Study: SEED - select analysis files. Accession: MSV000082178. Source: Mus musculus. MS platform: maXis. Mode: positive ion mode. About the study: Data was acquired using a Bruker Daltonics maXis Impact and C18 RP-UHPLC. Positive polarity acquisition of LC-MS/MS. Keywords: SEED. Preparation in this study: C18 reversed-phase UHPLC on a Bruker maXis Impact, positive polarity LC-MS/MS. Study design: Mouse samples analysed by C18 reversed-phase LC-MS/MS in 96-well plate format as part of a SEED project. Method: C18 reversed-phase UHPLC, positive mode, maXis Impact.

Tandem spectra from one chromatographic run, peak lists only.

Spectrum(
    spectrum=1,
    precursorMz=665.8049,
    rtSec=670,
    x=[663.4327,662.4496,621.4179,608.4245,607.3857,551.3301,495.2676,438.2930,362.9247,227.9532,226.9525,158.9656,117.0919,90.9783,87.0457],
    intensity=[13,7,8,6,9,7,8,8,6,6,100,68,11,17,6]
)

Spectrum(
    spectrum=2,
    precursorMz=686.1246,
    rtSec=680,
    x=[686.1229,683.4327,671.4632,671.1145,668.1245,667.7851,667.4557,243.9408,226.9548,216.9228,203.1281,158.9650,117.0916,87.0461],
    intensity=[100,15,9,15,8,11,19,17,20,8,9,22,9,15]
)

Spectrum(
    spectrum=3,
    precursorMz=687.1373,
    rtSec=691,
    x=[687.1406,685.4464,683.9602,679.4632,668.1259,667.7882,496.8317,447.2970,409.2687,341.1956,226.9526,158.9688,90.9778,87.0448],
    intensity=[100,7,6,5,6,4,5,4,5,4,10,4,9,8]
)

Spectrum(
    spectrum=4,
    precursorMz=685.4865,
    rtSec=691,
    x=[679.4597,505.3341,447.3011,438.2886,409.7727,371.2515,243.9432,226.9525,158.9633,90.9775,87.0454],
    intensity=[28,35,32,32,28,24,68,100,93,64,36]
)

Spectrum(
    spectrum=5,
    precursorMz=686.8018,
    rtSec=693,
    x=[686.8015,683.4351,621.4138,563.3820,496.3258,447.2924,438.2831,409.2715,389.2450,380.7500,380.2447,371.2450,313.1937,243.9449,226.9512,216.9229,186.1243,158.9647,90.9785],
    intensity=[100,3,4,4,3,4,4,7,3,3,3,3,2,5,7,2,3,6,5]
)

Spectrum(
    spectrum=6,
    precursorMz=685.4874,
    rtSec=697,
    x=[683.9603,683.4449,641.9402,621.4171,563.3742,505.3425,467.8133,467.3076,447.2937,438.2969,389.2487,380.2557,313.1998,226.9518,186.1249,175.0381,162.9943,158.9650,157.1044,117.0938,115.0791,87.0467],
    intensity=[35,52,31,41,44,44,48,50,78,58,52,42,32,76,59,33,32,100,35,38,38,40]
)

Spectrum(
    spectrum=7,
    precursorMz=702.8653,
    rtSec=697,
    x=[699.9529,699.4559,430.9132,423.2722,362.9276,298.9707,294.9385,227.9557,226.9517,158.9625,90.9779,87.0455],
    intensity=[8,7,5,6,14,4,11,6,100,22,5,12]
)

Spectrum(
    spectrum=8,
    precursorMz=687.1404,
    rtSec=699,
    x=[687.1383,679.4728,621.4192,563.3860,525.3481,505.3359,496.8279,496.3289,467.8098,467.3117,447.2967,438.7834,438.2868,409.2684,389.2527,243.9401,226.9505,186.1253,158.9622,157.1071,117.0943,90.9774],
    intensity=[100,3,5,3,2,2,3,3,2,2,2,3,3,7,5,2,5,2,3,2,2,3]
)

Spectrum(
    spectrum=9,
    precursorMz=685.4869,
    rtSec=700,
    x=[679.4704,621.4258,563.3746,505.3324,496.3365,468.3155,467.8097,447.2907,438.2854,409.2708,389.2529,380.7468,380.2445,243.9416,226.9545,158.9647,117.0929],
    intensity=[39,25,27,27,34,25,39,30,43,42,45,32,40,39,100,27,30]
)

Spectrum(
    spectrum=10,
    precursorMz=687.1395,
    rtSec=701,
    x=[687.1401,685.4505,679.4627,621.4158,505.3375,496.8365,467.3076,466.3004,448.2939,447.2925,438.2848,409.7738,409.2657,389.2516,380.2564,371.2461,273.1916,226.9529,175.1327,158.9649,157.1250,117.0915],
    intensity=[100,5,3,3,3,4,5,2,2,5,4,2,4,4,2,2,2,4,2,4,2,2]
)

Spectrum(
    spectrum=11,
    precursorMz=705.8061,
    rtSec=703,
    x=[705.8053,691.1312,687.4694,687.1472,686.8035,475.2832,431.9194,362.9231,314.1638,298.9739,294.9394,226.9520,162.9990,158.9655,90.9778,87.0458,81.0332],
    intensity=[96,7,6,10,21,4,5,10,4,12,10,100,6,23,10,7,7]
)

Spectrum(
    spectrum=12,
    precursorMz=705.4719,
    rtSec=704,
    x=[705.4689,690.4699,687.4857,687.1305,686.8023,362.9324,298.9719,294.9392,265.9605,226.9532,203.1287,162.9980,158.9653,145.0878,90.9785,87.0453],
    intensity=[82,6,5,8,11,9,8,7,5,100,4,5,37,4,14,10]
)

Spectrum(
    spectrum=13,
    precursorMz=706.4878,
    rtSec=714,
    x=[706.4861,704.4742,687.4794,687.1246,669.4304,621.4161,563.3906,496.3288,467.3084,447.2861,438.2929,362.9299,351.7226,313.2027,298.9755,230.9860,227.9505,226.9526,200.9540,158.9654,90.9791,87.0479],
    intensity=[100,7,4,3,2,4,3,4,4,4,3,6,3,3,4,3,3,28,2,11,6,3]
)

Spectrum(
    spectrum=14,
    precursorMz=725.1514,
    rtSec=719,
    x=[725.1515,721.4642,709.4707,706.8076,706.4872,706.1578,226.9530,145.0871,90.9778,87.0463],
    intensity=[100,6,6,8,20,19,12,8,6,18]
)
